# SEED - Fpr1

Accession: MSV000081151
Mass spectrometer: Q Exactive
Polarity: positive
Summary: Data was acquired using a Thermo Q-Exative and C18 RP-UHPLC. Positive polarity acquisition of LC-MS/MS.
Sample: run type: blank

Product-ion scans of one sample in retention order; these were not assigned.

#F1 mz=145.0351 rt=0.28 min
main peaks: [84.9597,122.0192]
other peaks: [102.9702,121.9661,120.9808,97.0076,56.9652]

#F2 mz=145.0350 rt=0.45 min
main peaks: [84.9598,122.0192,102.9702]
other peaks: [121.9661,120.9808,97.0076,56.9652]

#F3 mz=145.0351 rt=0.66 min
main peaks: [84.9597,122.0191,102.9702]
other peaks: [121.9660,120.9808,97.0075]

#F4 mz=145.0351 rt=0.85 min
main peaks: [84.9598,122.0192,102.9702]
other peaks: [121.9661,120.9808,97.0076]

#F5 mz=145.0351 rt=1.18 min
main peaks: [84.9598,122.0192]
other peaks: [102.9702,121.9661,120.9809,97.0076]

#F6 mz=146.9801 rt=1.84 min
main peaks: [123.9644,124.0149]
other peaks: [64.9276,97.0077,69.0338,105.9537,122.0192,88.9527,84.9598,123.0224,72.0809]

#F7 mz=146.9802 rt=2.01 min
main peaks: [123.9644,124.0148]
other peaks: [64.9276,105.9537,122.0197,146.9804,69.0338]

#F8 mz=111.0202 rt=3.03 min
main peaks: [70.0654,88.0043,87.0041,69.0450,97.0094]

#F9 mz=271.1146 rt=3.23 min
main peaks: [271.1146,135.0028,162.9978]
other peaks: [90.9767,195.1176,140.8580,59.0752]

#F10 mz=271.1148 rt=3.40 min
main peaks: [271.1150,135.0028,162.9976]
other peaks: [90.9766,231.1230,152.1990,177.1726,141.0277,79.0592]

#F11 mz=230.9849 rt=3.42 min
main peaks: [162.9978,90.9765,87.0441]
other peaks: [135.0026,172.0961,149.0707]

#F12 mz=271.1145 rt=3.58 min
main peaks: [271.1145,135.0027,162.9976]
other peaks: [203.0650,90.9768,188.1162,143.0521,190.1595,107.9173,66.0572]

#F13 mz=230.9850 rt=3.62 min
main peaks: [162.9977,90.9766,87.0441,172.0965]
other peaks: [135.0027,148.9824]

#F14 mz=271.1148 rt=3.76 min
main peaks: [271.1153,162.9975,135.0029]
other peaks: [90.9767,71.0028]

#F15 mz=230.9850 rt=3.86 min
main peaks: [162.9977,90.9767,87.0441,172.0965]
other peaks: [135.0027,184.8887]

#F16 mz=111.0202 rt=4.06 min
main peaks: [70.0653,69.0451,88.0043,97.0096]

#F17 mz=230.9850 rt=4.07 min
main peaks: [162.9976,90.9766,87.0441,172.0966]
other peaks: [135.0026,184.8886]

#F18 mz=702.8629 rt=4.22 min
main peaks: [226.9516,158.9644,90.9768]
other peaks: [362.9263,295.0525,201.7881,462.7768]

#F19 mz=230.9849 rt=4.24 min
main peaks: [162.9977,87.0441,90.9766,172.0966]
other peaks: [135.0026,184.8885]

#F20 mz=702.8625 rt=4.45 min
main peaks: [226.9520,158.9640,90.9769]
other peaks: [362.9248,643.3572,395.1807,193.7981,204.9324]

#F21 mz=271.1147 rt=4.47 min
main peaks: [271.1150,135.0027,162.9977]
other peaks: [203.0645,90.9767,225.1122,224.2363,64.9777,100.0492,75.0511,79.1137,122.1066,56.9759]

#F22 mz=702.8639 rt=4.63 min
main peaks: [226.9516,90.9768,158.9643]
other peaks: [362.9250,518.1909,243.7339]

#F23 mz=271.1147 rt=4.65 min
main peaks: [271.1146,135.0028,162.9978]
other peaks: [90.9765,215.2299,98.9273,177.8410]

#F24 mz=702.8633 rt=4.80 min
main peaks: [226.9514,90.9766,158.9641]
other peaks: [362.9284,115.8567,360.1732,423.7776,535.9401,267.8201,76.9911,148.0162]

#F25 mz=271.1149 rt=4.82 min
main peaks: [271.1150,135.0027,162.9979]
other peaks: [184.8887,90.9770,232.1684]

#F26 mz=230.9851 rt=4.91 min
main peaks: [162.9976,90.9767,87.0442,172.0966]
other peaks: [135.0029,184.8887,189.0494]

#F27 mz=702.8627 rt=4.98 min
main peaks: [226.9515,90.9766,158.9639]
other peaks: [362.9276]

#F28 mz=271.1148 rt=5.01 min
main peaks: [271.1152,135.0029,162.9978]
other peaks: [90.9768,225.1083,97.0377,218.1488,128.8362,204.1092,50.9802]

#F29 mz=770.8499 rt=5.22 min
main peaks: [226.9515,158.9644,90.9767]
other peaks: [362.9246,283.9140,467.8062,365.3562,126.1385,67.0356]

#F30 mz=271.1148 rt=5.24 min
main peaks: [271.1152,135.0029,162.9980]
other peaks: [233.1710]
